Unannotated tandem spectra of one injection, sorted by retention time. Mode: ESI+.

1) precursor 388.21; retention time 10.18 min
143.0745 9 / 159.0518 15 / 181.0376 9 / 183.0607 6 / 190.0242 34 / 207.1467 7 / 225.1808 6 / 258.1078 36 / 271.1108 54 / 289.1307 7 / 326.2418 9 / 342.0872 16 / 344.1517 100 / 346.1696 15 / 352.2095 8 / 360.2068 20 / 370.1698 65 / 371.1471 8

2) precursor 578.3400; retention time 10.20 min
323.1010 2 / 515.1764 2 / 516.1138 4 / 517.2704 3 / 524.3131 2 / 532.2206 3 / 533.1279 4 / 534.1720 6 / 535.1742 3 / 542.2940 8 / 543.1829 11 / 546.1360 2 / 559.3741 4 / 560.1939 55 / 561.1248 100 / 562.0981 3 / 568.9024 4

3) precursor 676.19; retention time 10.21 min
593.4614 6 / 601.4928 5 / 607.6846 5 / 613.1120 12 / 614.0364 6 / 621.2206 6 / 622.1114 5 / 631.3421 36 / 632.3090 24 / 639.1281 5 / 640.2949 22 / 641.2679 7 / 643.5074 5 / 648.4643 5 / 652.0968 5 / 657.2854 73 / 658.2275 100 / 659.2958 17

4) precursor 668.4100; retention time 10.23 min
265.1401 4 / 522.1694 4 / 527.1724 4 / 593.8384 3 / 602.6943 4 / 606.2551 8 / 614.2224 6 / 615.0965 51 / 622.1042 4 / 624.1561 18 / 625.3951 4 / 632.0950 13 / 633.1376 13 / 640.3044 4 / 650.1187 100 / 651.0792 49 / 658.8705 7 / 659.6548 4

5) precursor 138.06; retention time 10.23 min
55.9276 5 / 68.9942 3 / 81.9591 4 / 94.9630 9 / 95.9653 75 / 96.9885 26 / 105.9943 2 / 109.0353 4 / 110.0424 24 / 119.8926 100 / 121.0346 8

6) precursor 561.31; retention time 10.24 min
190.9422 4 / 235.1464 9 / 323.0999 6 / 411.1993 4 / 481.3081 7 / 499.2289 8 / 500.2150 4 / 501.3239 5 / 515.0688 5 / 516.2078 5 / 517.2185 17 / 518.1180 5 / 525.1771 16 / 542.2979 14 / 543.1419 100 / 544.2176 27 / 551.6779 11 / 552.5732 7

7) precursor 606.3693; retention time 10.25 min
353.1651 6 / 367.2050 7 / 458.8566 8 / 470.1598 6 / 517.0353 7 / 526.1246 15 / 543.2205 15 / 544.3210 10 / 560.1031 7 / 561.1159 100 / 562.2543 18 / 563.2579 6 / 570.0871 16 / 570.9067 10 / 588.1446 94 / 589.0956 51 / 590.3320 6 / 597.0484 9

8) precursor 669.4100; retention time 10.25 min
505.2108 4 / 528.0098 4 / 542.2529 4 / 552.3024 6 / 607.2137 9 / 608.2417 4 / 610.5032 5 / 615.2436 17 / 616.0803 20 / 623.4199 4 / 625.3152 16 / 626.3121 5 / 633.1450 22 / 634.0452 5 / 638.8566 5 / 650.5262 6 / 651.1728 100 / 652.3224 37

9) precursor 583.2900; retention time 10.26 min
521.2480 2 / 525.2590 100 / 526.2977 23 / 537.1755 3 / 539.2573 5 / 540.1870 3 / 547.1134 8 / 564.3693 8 / 565.2090 38 / 566.1794 9 / 573.6595 2

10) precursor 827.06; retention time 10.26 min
596.4115 5 / 632.1053 5 / 705.0994 5 / 728.5961 7 / 747.4013 5 / 759.5299 5 / 764.2698 8 / 765.2913 7 / 781.3153 17 / 782.3038 25 / 783.2640 23 / 790.1900 14 / 791.2040 22 / 795.5080 12 / 804.8998 14 / 808.2973 66 / 809.2256 100 / 811.0057 5

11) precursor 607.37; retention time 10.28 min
323.0972 7 / 501.2757 5 / 515.1470 5 / 527.0615 8 / 544.1100 5 / 545.1371 11 / 552.9793 5 / 561.1964 31 / 562.2415 21 / 563.2677 19 / 564.1848 5 / 571.0899 14 / 571.9088 8 / 585.0492 6 / 588.6766 11 / 589.2009 100 / 590.1025 50 / 597.6912 7

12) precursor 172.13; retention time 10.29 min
83.0118 3 / 83.9571 7 / 88.8869 2 / 111.8431 5 / 129.9705 8 / 144.0689 3 / 154.0652 19 / 154.9349 100

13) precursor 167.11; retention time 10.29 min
97.0157 3 / 99.0577 3 / 107.0802 14 / 108.9595 11 / 110.9036 4 / 121.1284 21 / 121.9982 2 / 123.0245 7 / 124.9387 70 / 125.9228 30 / 131.0434 3 / 138.9248 16 / 148.9690 100 / 150.0240 6

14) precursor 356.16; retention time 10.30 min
122.0112 8 / 140.1203 42 / 143.0100 9 / 216.9836 9 / 294.1035 5 / 296.0847 9 / 302.1574 4 / 310.0870 9 / 311.0853 7 / 312.1573 12 / 319.2009 4 / 320.2231 13 / 321.1544 13 / 324.1611 7 / 328.1104 8 / 337.1929 17 / 338.0809 100 / 339.1339 33

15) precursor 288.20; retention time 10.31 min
189.0995 4 / 200.2010 5 / 214.1991 6 / 218.0327 5 / 226.0806 5 / 228.1956 8 / 229.2352 6 / 232.1900 8 / 242.0911 23 / 243.0062 7 / 244.1390 18 / 245.0813 4 / 246.1236 11 / 252.0599 6 / 255.8843 8 / 260.1174 9 / 270.0597 100 / 270.9445 25

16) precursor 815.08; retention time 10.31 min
523.2641 7 / 593.3607 7 / 649.1902 7 / 676.3564 6 / 690.6483 14 / 699.4723 7 / 724.9169 7 / 752.3585 23 / 753.2252 23 / 768.9901 10 / 770.3721 19 / 771.1917 7 / 775.7674 7 / 778.2033 21 / 779.0382 13 / 785.7205 6 / 796.3000 56 / 797.1185 100

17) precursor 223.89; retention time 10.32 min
152.0668 7 / 153.1265 5 / 163.0184 34 / 164.1008 11 / 164.9651 16 / 177.0598 15 / 178.0442 10 / 178.9673 30 / 180.1060 9 / 180.9586 17 / 182.0960 8 / 182.9813 5 / 187.0454 5 / 195.0690 12 / 196.1535 8 / 204.9977 100 / 206.0156 83 / 206.8874 8

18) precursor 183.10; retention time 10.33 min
95.0176 7 / 118.9205 20 / 121.0561 3 / 122.9711 26 / 125.1309 5 / 126.9874 3 / 136.9631 16 / 140.0230 4 / 141.1049 10 / 141.8681 28 / 147.1187 3 / 155.0387 11 / 164.9996 100 / 166.1194 9

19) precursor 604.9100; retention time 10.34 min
439.3061 3 / 459.1478 3 / 476.1902 3 / 477.0781 3 / 541.1715 4 / 542.2228 6 / 543.1357 9 / 546.1326 5 / 559.0424 6 / 560.2192 14 / 561.2165 13 / 568.2214 10 / 569.2329 16 / 573.2770 6 / 586.2018 82 / 587.2122 100 / 588.0181 5 / 595.5282 4

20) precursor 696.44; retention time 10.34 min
568.3370 5 / 615.1116 4 / 633.5186 4 / 634.2725 13 / 637.1779 4 / 641.9261 5 / 642.7756 9 / 650.3240 9 / 651.3006 4 / 652.3560 25 / 653.3428 5 / 660.3121 16 / 661.1888 12 / 663.9912 8 / 674.1512 7 / 678.1675 100 / 679.0975 50 / 687.0314 18

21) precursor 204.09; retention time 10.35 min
83.9340 3 / 125.9656 45 / 136.1090 5 / 138.0549 9 / 144.0298 5 / 148.1229 4 / 157.9662 9 / 159.1422 4 / 160.0529 18 / 161.0582 6 / 162.0553 9 / 167.9612 22 / 172.1300 3 / 174.1047 2 / 176.0256 18 / 186.0054 100 / 186.9252 11 / 189.1010 4

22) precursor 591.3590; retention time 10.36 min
176.9884 14 / 265.0563 17 / 309.0707 13 / 327.1273 8 / 353.0402 10 / 397.1546 12 / 459.1781 7 / 485.0919 8 / 503.1821 20 / 529.1534 10 / 530.1990 7 / 547.1738 48 / 555.0125 13 / 555.8713 7 / 572.1602 20 / 573.1532 100 / 574.1789 32 / 582.2092 7

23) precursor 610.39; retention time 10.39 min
548.3403 2 / 574.2267 2 / 591.7532 15 / 592.2735 100 / 593.2550 41

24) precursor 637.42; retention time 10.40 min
220.9492 4 / 265.0468 4 / 309.0712 5 / 353.0552 4 / 397.1211 3 / 441.0628 2 / 503.1926 5 / 547.2297 4 / 548.1431 2 / 573.1424 2 / 590.6887 3 / 591.2351 100 / 592.2387 51 / 593.2276 3 / 601.2346 2 / 619.1620 14 / 620.1736 3

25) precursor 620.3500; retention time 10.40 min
235.1539 7 / 278.8787 6 / 323.0075 5 / 529.0067 18 / 548.3851 5 / 558.2448 5 / 560.2404 5 / 574.2690 9 / 575.1686 30 / 576.1569 16 / 577.0389 9 / 584.1941 14 / 585.1808 9 / 596.5292 5 / 602.1057 100 / 603.1082 38 / 610.9446 10 / 611.4650 5

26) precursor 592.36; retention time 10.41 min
177.0692 20 / 221.0121 21 / 235.0664 9 / 265.0364 22 / 279.0437 10 / 309.1014 18 / 323.1243 10 / 353.0671 20 / 397.1053 14 / 485.0342 8 / 503.2463 28 / 504.2560 9 / 529.1185 30 / 547.2184 31 / 548.2112 15 / 573.1514 11 / 574.2178 41 / 575.1796 100

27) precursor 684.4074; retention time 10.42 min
227.0425 18 / 323.2740 3 / 454.3018 17 / 471.1620 2 / 487.2155 2 / 552.2756 3 / 553.1053 3 / 570.3093 48 / 640.3539 10 / 648.3423 6 / 666.3154 100 / 666.8301 3 / 667.3609 2

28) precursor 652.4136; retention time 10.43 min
247.0543 4 / 508.2893 2 / 572.2075 2 / 591.0629 100 / 593.1376 3 / 598.4915 8 / 599.2194 2 / 606.0157 5 / 607.1974 4 / 608.2926 19 / 616.1740 6 / 617.0583 4 / 621.1552 4 / 625.1783 3 / 634.1889 78 / 634.7061 10 / 635.3433 14

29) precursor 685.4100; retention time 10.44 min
227.0811 21 / 228.1559 3 / 344.1538 3 / 454.2627 16 / 455.2800 4 / 471.1881 3 / 487.2686 3 / 553.1694 6 / 570.2348 55 / 571.1996 20 / 640.3586 9 / 641.3387 5 / 648.1768 3 / 649.3409 3 / 666.3843 100 / 667.3678 62 / 668.1910 4

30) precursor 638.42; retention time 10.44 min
264.9892 6 / 309.0901 6 / 504.2277 4 / 548.2362 7 / 549.1983 5 / 558.4082 4 / 575.0884 4 / 576.3009 8 / 591.3741 7 / 592.2798 85 / 593.2205 64 / 594.2482 19 / 595.2328 4 / 602.2676 15 / 620.2327 100 / 621.1175 38 / 628.9590 9 / 629.7181 5

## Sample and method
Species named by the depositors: Coral reef sea water
Mass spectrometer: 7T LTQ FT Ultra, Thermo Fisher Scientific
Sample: setting: near-shore hard bottom reef; method: reverse phase LC, positive ESI, FT-ICR; treatment: off reef seawater; material: seawater dissolved organic matter extract
Project: MetaboLights MTBLS281 - GNPS Sponge exhalent seawater contains a unique chemical profile of dissolved organic matter
